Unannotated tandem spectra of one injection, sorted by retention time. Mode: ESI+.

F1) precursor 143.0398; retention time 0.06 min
60.9869|3
78.9973|6
84.9599|45
97.0077|22
102.0132|8
102.9704|7
120.0237|100

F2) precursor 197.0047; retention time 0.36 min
87.9772|11
113.9639|15
131.9740|5
154.0500|18
155.0536|51
156.0548|11
174.9858|8
197.0047|100

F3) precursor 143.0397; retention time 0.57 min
60.9869|3
78.9973|7
84.9599|35
97.0077|24
102.0130|9
102.9702|6
120.0237|100

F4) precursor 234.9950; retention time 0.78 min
56.9653|62
112.9910|100
131.0018|54
207.0001|33
225.0103|40

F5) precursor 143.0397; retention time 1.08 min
60.9869|4
78.9973|6
84.9599|42
97.0077|23
102.0131|8
102.9704|6
120.0237|100

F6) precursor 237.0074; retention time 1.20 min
84.9599|100
102.9706|14
167.0278|7
185.0389|14
187.0342|16
195.0234|16
195.9820|11
197.0198|18
209.0121|21
213.0338|9
215.0298|14
237.0081|14

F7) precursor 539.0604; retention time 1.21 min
62.9822|9
81.9959|7
183.2258|8
197.0190|100
270.9855|11
405.0246|38

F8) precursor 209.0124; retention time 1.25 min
56.9653|5
84.9599|100
102.9704|20
125.9866|8
143.9969|11
144.0340|14
149.0601|4
153.0390|3
185.0394|4
187.0349|10

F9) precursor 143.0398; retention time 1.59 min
60.9870|3
78.9973|7
84.9599|46
97.0077|26
102.0130|8
102.9704|8
120.0237|100

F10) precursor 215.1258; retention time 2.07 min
74.0969|9
133.9283|5
137.9276|5
151.9373|30
157.0262|27
174.2091|5
215.1255|100

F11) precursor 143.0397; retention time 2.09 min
60.9582|4
60.9869|3
78.9973|7
84.9599|23
97.0077|24
102.0132|8
102.9703|4
120.0237|100

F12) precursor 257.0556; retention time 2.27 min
52.9160|1
84.9593|2
140.0682|11
167.1102|2
229.0614|15
257.0557|100

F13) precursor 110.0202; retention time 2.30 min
55.0548|4
67.0547|5
77.9990|6
79.0542|4
81.0700|15
87.0042|100
93.0693|5
96.0094|12

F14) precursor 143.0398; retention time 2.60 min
60.9582|4
60.9869|3
70.0130|4
78.9973|6
79.0181|14
84.9599|16
88.0233|4
97.0077|26
102.0131|8
120.0237|100

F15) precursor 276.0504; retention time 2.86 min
73.0240|3
178.0499|49
206.0441|9
210.9519|5
257.0561|8
258.0387|60
276.0497|100

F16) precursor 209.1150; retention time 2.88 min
80.8820|3
84.9599|100
85.9632|4
102.9704|14
125.9865|7
143.9966|25
149.0600|5
175.0320|4
186.9650|16
209.1148|65

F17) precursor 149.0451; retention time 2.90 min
67.9713|7
73.0472|8
75.0261|8
89.9400|16
90.9032|8
91.0575|17
93.0370|11
107.9508|18
121.0282|9
122.0196|13
125.9613|14
126.0049|8
130.0292|10
130.9666|33
149.0450|100

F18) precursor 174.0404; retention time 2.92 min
97.0286|3
122.0199|20
132.0040|5
132.0814|8
150.0146|27
151.0244|34
151.9383|5
168.9844|27
169.0349|100
170.0370|3

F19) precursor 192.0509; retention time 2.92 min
150.0448|8
151.0243|29
151.0421|9
152.0244|4
153.0204|3
167.0558|5
168.0559|23
169.0349|100
169.0523|25
170.0349|14
171.0319|9

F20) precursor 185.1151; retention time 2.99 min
84.9599|100
102.9704|18
125.9865|9
143.9970|16
162.0077|11
185.1148|56

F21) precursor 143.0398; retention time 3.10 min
60.9582|5
60.9869|3
78.9973|6
79.0181|8
84.9599|14
97.0077|24
102.0131|8
120.0237|100

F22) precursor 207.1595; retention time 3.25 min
84.9599|100
102.9704|14
120.9809|5
125.9864|19
143.9970|32
162.0077|3

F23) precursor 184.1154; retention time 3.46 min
60.9581|52
61.0109|17
75.0263|4
77.0054|8
79.0213|15
81.0702|28
84.9600|100
93.0368|5
95.0160|44
101.9501|5
101.9843|18
102.9704|18
118.9674|8
119.9670|3
119.9949|8
120.9647|4
125.9862|4
143.9972|14
161.0991|38
162.0081|5

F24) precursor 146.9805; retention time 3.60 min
64.9277|18
64.9553|6
97.0078|13
105.9539|7
119.0854|6
120.0235|4
122.0191|30
123.0225|19
123.9646|100
124.0151|89
128.9509|7
130.0294|6
142.0259|6

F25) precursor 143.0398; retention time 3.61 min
60.9582|6
60.9869|3
78.9972|7
79.0181|15
84.9599|12
88.0233|6
97.0077|25
102.0131|10
120.0237|100

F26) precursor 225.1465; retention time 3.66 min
69.9056|8
84.9600|11
101.9499|40
106.0503|8
119.9607|9
137.9710|9
143.9973|10
160.9871|12
162.0077|18
225.1467|100

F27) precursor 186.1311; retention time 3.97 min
61.0109|34
62.0284|14
75.0263|20
79.0211|58
83.0853|16
84.9599|100
88.0218|61
93.0366|89
95.0154|28
116.9976|18
163.1150|73

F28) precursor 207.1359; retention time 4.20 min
84.9599|100
102.9703|16
120.9807|4
125.9864|15
143.9970|27

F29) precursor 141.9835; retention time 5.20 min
56.9653|7
59.9307|11
60.9582|16
70.0129|16
72.9374|10
78.9973|5
79.0181|86
88.0233|37
90.9478|3
97.0077|20
102.0132|11
113.9637|3
118.9675|55
120.0237|100

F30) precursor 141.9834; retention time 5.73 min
56.9427|4
56.9654|10
58.9610|4
59.9306|20
60.0449|4
60.9582|24
70.0130|16
72.9373|8
75.1002|8
78.9974|3
79.0181|69
88.0232|32
90.9477|5
97.0077|22
100.9568|4
102.0132|4
113.9638|8
118.9675|100
120.0238|93

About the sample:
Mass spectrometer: Q Exactive
Run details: run type: standard; method: C18 reversed-phase UHPLC, Q Exactive, LC-MS/MS; material: Sigma chemical standard mixture
Title: ONR - Primary - Standards
Tags: metabolomics, ONR, SEED, Standards
